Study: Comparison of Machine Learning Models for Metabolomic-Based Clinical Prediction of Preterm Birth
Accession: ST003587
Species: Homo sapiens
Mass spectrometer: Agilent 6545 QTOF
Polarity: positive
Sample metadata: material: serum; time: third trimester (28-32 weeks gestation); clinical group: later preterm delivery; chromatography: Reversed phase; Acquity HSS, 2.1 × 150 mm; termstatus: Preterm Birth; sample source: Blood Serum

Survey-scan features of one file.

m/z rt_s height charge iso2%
140.068 446 8.5e2 - -
260.931 446 6.9e2 - -
456.074 446 6.7e2 - -
623.228 446 6.7e2 - -
309.128 447 3.5e3 1 -
107.967 447 2.8e3 - -
355.194 447 2.3e3 2 -
365.124 447 1.6e3 1 53
475.256 447 1.4e3 1 -
512.202 447 1.3e3 1 -
373.663 447 1.3e3 2 -
257.106 447 1.3e3 - -
381.185 447 8.7e2 - -
376.183 447 6.9e2 - -
371.097 447 2.9e3 1 -
405.077 447 1.5e3 - -
350.218 447 1.5e3 2 -
109.101 447 1.3e3 - -
145.122 447 8.1e2 - -
482.277 447 8.1e2 - -
191.995 447 8.0e2 - -
321.083 447 7.6e2 - -
245.620 447 6.3e2 - -
589.249 447 6.0e2 - -
190.001 447 1.8e3 - -
276.156 447 1.4e3 - -
606.238 447 7.5e2 - -
141.958 448 8.8e2 - -
129.057 448 6.8e2 - -
366.181 448 1.0e3 - -
469.238 448 8.3e2 - -
245.114 449 2.3e3 - -
57.069 449 1.8e3 - -
211.168 449 6.4e2 - -
172.027 449 2.4e3 - -
387.233 449 1.8e3 1 -
392.728 449 1.3e3 2 -
290.268 449 1.2e3 - -
409.181 449 9.0e2 - -
313.096 449 8.7e2 - -
364.117 449 7.2e2 - -
369.223 449 1.6e3 - -
289.140 449 1.4e3 1 -
292.189 449 1.1e3 - -
299.181 449 8.1e2 - -
255.155 449 7.3e2 - -
313.197 450 2.6e3 1 -
170.083 450 2.0e3 - -
315.177 450 2.0e3 - -
310.200 450 1.0e3 - -
280.188 450 7.1e2 - -
431.259 450 1.2e3 - -
359.202 450 1.9e3 1 37
112.990 450 6.2e2 - -
343.207 451 1.6e3 - -
318.075 451 1.5e3 - -
475.286 451 1.2e3 1 -
259.132 451 7.8e2 - -
237.145 451 4.7e3 - -
263.161 451 3.1e3 1 -
293.135 451 2.0e3 - -
261.169 451 1.1e3 - -
235.130 451 9.8e2 - -
261.145 451 9.0e2 - -
271.151 451 8.4e2 - -
365.192 451 6.1e2 - -
251.124 451 3.9e3 1 -
293.171 451 1.6e3 1 -
311.146 451 1.3e3 - -
243.158 452 1.8e3 - -
259.134 452 7.4e2 - -
211.130 452 2.3e3 1 -
403.229 452 2.0e3 1 -
506.806 452 1.2e3 - -
295.186 452 1.0e3 - -
813.516 452 7.4e2 1 -
857.542 452 5.9e2 - -
163.112 452 1.1e3 - -
247.129 452 1.1e3 - -
229.142 452 6.0e2 - -
440.265 453 3.2e3 2 -
233.105 453 1.8e3 1 -
769.489 453 1.1e3 - -
550.833 453 9.3e2 - -
519.312 453 7.9e2 - -
563.338 453 6.1e2 - -
277.140 453 1.6e3 - -
572.344 453 1.3e3 2 -
484.292 453 3.1e3 2 -
418.252 453 2.9e3 2 -
725.463 453 1.3e3 1 -
528.819 453 1.2e3 2 -
295.150 453 1.0e3 - -
473.300 453 8.1e2 2 -
321.164 453 8.1e2 - -
462.278 454 3.2e3 2 -
506.304 454 2.7e3 1 -
550.331 454 1.8e3 1 -
367.210 454 1.7e3 - -
637.411 454 1.2e3 - -
594.357 454 1.0e3 - -
681.437 454 1.5e3 1 -
244.262 454 1.4e3 - -
232.601 454 6.0e2 - -
528.318 454 2.1e3 - -
206.151 454 9.3e2 - -
429.274 454 6.3e2 - -
396.239 455 2.4e3 2 -
616.370 455 6.5e2 - -
459.800 455 6.1e2 - -
393.187 455 2.2e3 1 -
374.226 455 1.3e3 2 -
259.093 455 2.0e3 1 -
219.135 455 7.0e2 - -
447.255 456 1.3e3 - -
407.261 456 6.1e2 - -
302.214 456 2.4e3 1 -
410.288 456 6.3e2 - -
261.107 456 2.4e3 1 -
68.993 456 1.3e3 - -
593.385 456 7.5e2 - -
594.858 456 6.2e2 - -
405.250 457 1.3e3 - -
255.090 457 8.0e2 - -
199.132 457 1.7e3 - -
139.112 457 8.0e2 - -
148.562 457 1.7e3 - -
423.196 457 1.5e3 1 -
239.161 457 6.9e2 - -
281.135 458 1.2e3 - -
491.280 458 9.4e2 - -
535.307 458 7.1e2 - -
240.128 458 5.9e2 - -
289.176 458 7.8e2 - -
367.171 459 7.6e2 - -
513.294 459 7.1e2 2 -
409.218 459 2.2e3 1 -
335.181 459 1.4e3 1 -
172.170 459 9.1e2 - -
132.003 460 1.6e3 - -
469.268 460 9.0e2 - -
288.289 460 6.8e2 - -
89.507 460 2.3e3 - -
286.143 460 3.1e3 1 -
425.242 460 7.5e2 - -
98.096 461 2.5e3 - -
277.140 461 1.9e3 1 -
249.109 461 7.6e2 - -
307.150 462 4.4e3 1 -
315.215 462 3.6e3 1 -
267.156 462 1.1e3 - -
181.122 462 1.1e3 - -
289.141 463 1.4e3 - -
240.231 463 8.5e2 - -
288.645 463 1.6e3 - -
541.272 463 1.2e3 1 -
365.275 463 9.2e2 - -
411.197 463 7.2e2 - -
241.177 463 6.8e2 - -
274.022 463 6.6e2 - -
263.124 463 6.3e2 - -
198.185 463 6.0e2 - -
519.291 463 2.9e3 1 -
203.104 463 2.0e3 - -
397.181 463 8.2e2 - -
395.202 463 7.5e2 - -
206.118 463 7.1e2 - -
576.282 463 6.1e2 - -
268.188 464 2.1e3 1 -
253.140 464 1.3e3 - -
279.155 464 2.2e3 1 -
297.130 464 1.5e3 - -
383.166 464 1.1e3 - -
231.062 464 6.3e2 - -
471.219 464 8.8e2 - -
237.145 465 1.4e3 - -
164.077 465 9.5e2 - -
375.212 465 6.3e2 - -
184.590 465 2.0e3 2 -
304.283 466 2.5e3 1 -
208.133 466 2.0e3 - -
333.164 466 1.4e3 1 -
327.147 466 6.0e2 - -
180.101 466 6.3e2 - -
441.207 467 9.6e2 - -
363.212 467 6.5e2 - -
255.167 468 1.6e3 - -
289.103 468 6.3e2 - -
316.187 468 8.1e2 - -
283.151 469 1.5e3 - -
172.169 469 1.6e3 - -
235.130 470 1.3e3 - -
313.161 470 1.2e3 - -
242.284 470 2.6e3 1 -
281.171 470 1.7e3 - -
208.065 470 6.6e2 - -
405.186 471 2.1e3 1 -
244.263 471 4.7e3 1 -
601.866 471 8.7e2 2 -
119.067 471 8.1e2 - -
